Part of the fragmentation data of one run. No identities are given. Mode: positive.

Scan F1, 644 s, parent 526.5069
(526.5121, 70),(524.5576, 70),(523.5850, 184),(510.5003, 50),(509.4970, 374),(508.4965, 999)
(491.4871, 52),(490.4880, 52),(302.2991, 197),(285.2916, 178),(284.2881, 871),(267.2795, 97)
(266.2774, 488),(243.2468, 67),(242.2417, 499),(226.9436, 51),(129.9850, 59),(95.0846, 47)
(90.9761, 85)

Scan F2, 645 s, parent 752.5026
(752.5013, 276),(713.3638, 52),(712.3633, 175),(711.3626, 479),(710.3657, 455),(709.3636, 999)
(709.2623, 37),(695.4288, 28),(694.4357, 112),(693.4271, 231),(693.3372, 25),(692.4822, 33)
(570.4402, 92),(569.4387, 217),(568.4930, 40),(548.4592, 49),(547.4579, 109),(184.0676, 86)
(146.9781, 324),(86.0958, 37)

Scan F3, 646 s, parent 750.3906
(750.3885, 23),(726.8049, 22),(726.4740, 22),(713.3690, 39),(712.3671, 184),(711.3633, 484)
(710.3669, 471),(709.3640, 999),(694.4339, 70),(693.4318, 152),(693.3326, 23),(612.5174, 22)
(570.4407, 65),(569.4402, 178),(548.4604, 20),(547.4590, 84),(184.0712, 31),(164.9877, 24)
(146.9784, 260),(86.0951, 25)

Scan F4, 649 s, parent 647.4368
(647.4422, 999),(645.4858, 89),(645.3955, 46),(644.5051, 45),(644.0907, 92),(643.7664, 47)
(629.4129, 43),(629.0840, 59),(628.7430, 53),(442.2841, 61),(441.2768, 102),(347.2241, 41)
(347.1718, 131),(264.2628, 49),(184.0696, 64),(147.1155, 43)

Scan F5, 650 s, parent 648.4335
(648.4311, 999),(646.4554, 35),(645.4934, 51),(645.3913, 32),(629.4153, 39),(629.0780, 67)
(628.7507, 36),(442.2878, 29),(441.2793, 64),(441.2279, 28),(403.2363, 31),(385.2256, 35)
(347.1679, 143),(291.1115, 51),(226.9468, 54),(189.1594, 44),(184.0691, 79),(158.9608, 33)
(147.1154, 35)

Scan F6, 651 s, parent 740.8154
(740.8154, 999),(738.4788, 64),(727.4957, 49),(726.4779, 88),(693.4288, 58),(668.4327, 53)
(667.4183, 75),(604.5255, 53),(599.4980, 55),(574.4722, 194),(573.4734, 271),(569.4376, 107)
(547.4584, 46),(543.4283, 57),(265.9590, 74),(226.9422, 99),(184.0699, 332),(170.0534, 77)
(146.9789, 170),(109.0979, 60)

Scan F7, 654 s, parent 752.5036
(752.5051, 284),(726.8181, 23),(726.4839, 27),(726.1488, 26),(713.3676, 48),(712.3646, 215)
(711.3646, 441),(710.3687, 505),(710.2897, 23),(709.3654, 999),(695.4351, 28),(694.4355, 115)
(693.4315, 220),(693.3329, 31),(570.4448, 106),(569.4421, 258),(548.4631, 49),(547.4619, 128)
(184.0681, 38),(164.9879, 25),(146.9788, 378),(86.0956, 36)

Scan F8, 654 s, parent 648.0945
(648.0948, 999),(645.4985, 9),(621.4048, 10),(563.3559, 9),(496.3148, 8),(448.2843, 10)
(441.2771, 10),(438.2776, 8),(409.7544, 8),(389.2455, 11),(184.0695, 22)

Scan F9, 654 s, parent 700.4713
(700.4731, 155),(698.4747, 41),(698.1293, 30),(697.7997, 51),(697.4621, 128),(697.1267, 111)
(696.7909, 78),(678.1116, 26),(677.4409, 36),(642.4104, 49),(641.4014, 106),(518.4154, 35)
(517.4122, 114),(496.4312, 42),(495.4311, 90),(362.9232, 26),(226.9460, 146),(185.0718, 22)
(184.0692, 999),(184.0331, 21),(164.9901, 20),(158.9604, 45),(146.9789, 309),(124.9992, 21)
(86.0960, 42)

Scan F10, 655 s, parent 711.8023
(711.8037, 999),(709.4769, 33),(709.4342, 27),(709.3711, 58),(708.5004, 58),(669.4905, 24)
(668.4842, 73),(663.7746, 17),(663.4387, 32),(663.1023, 21),(573.4720, 20),(571.5108, 34)
(570.5079, 70),(548.5322, 17),(226.9462, 32),(216.9210, 20),(184.0682, 41),(164.0032, 45)

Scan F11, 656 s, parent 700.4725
(700.4738, 173),(698.4733, 32),(698.1274, 47),(697.7959, 107),(697.4578, 234),(697.1266, 347)
(696.7921, 135),(677.4507, 22),(642.4088, 46),(641.3982, 140),(518.4184, 55),(517.4091, 106)
(496.4332, 40),(495.4306, 134),(362.9192, 33),(226.9471, 185),(211.2044, 23),(185.0717, 31)
(184.0693, 999),(158.9604, 57),(146.9788, 247),(124.9969, 46),(86.0932, 27)

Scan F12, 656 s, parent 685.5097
(685.5075, 370),(683.5036, 116),(683.4214, 109),(682.7742, 94),(682.4414, 110),(682.1119, 85)
(664.1038, 118),(663.7797, 326),(663.4356, 393),(663.1089, 686),(662.7688, 566),(642.4700, 177)
(562.5093, 62),(549.5286, 171),(548.5285, 999),(546.5062, 50),(545.4969, 162),(544.4927, 312)
(522.5063, 92),(381.1247, 52),(226.9455, 80),(216.9172, 69),(164.0056, 177),(120.9641, 167)

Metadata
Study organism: Mus musculus
Instrument: impact
Study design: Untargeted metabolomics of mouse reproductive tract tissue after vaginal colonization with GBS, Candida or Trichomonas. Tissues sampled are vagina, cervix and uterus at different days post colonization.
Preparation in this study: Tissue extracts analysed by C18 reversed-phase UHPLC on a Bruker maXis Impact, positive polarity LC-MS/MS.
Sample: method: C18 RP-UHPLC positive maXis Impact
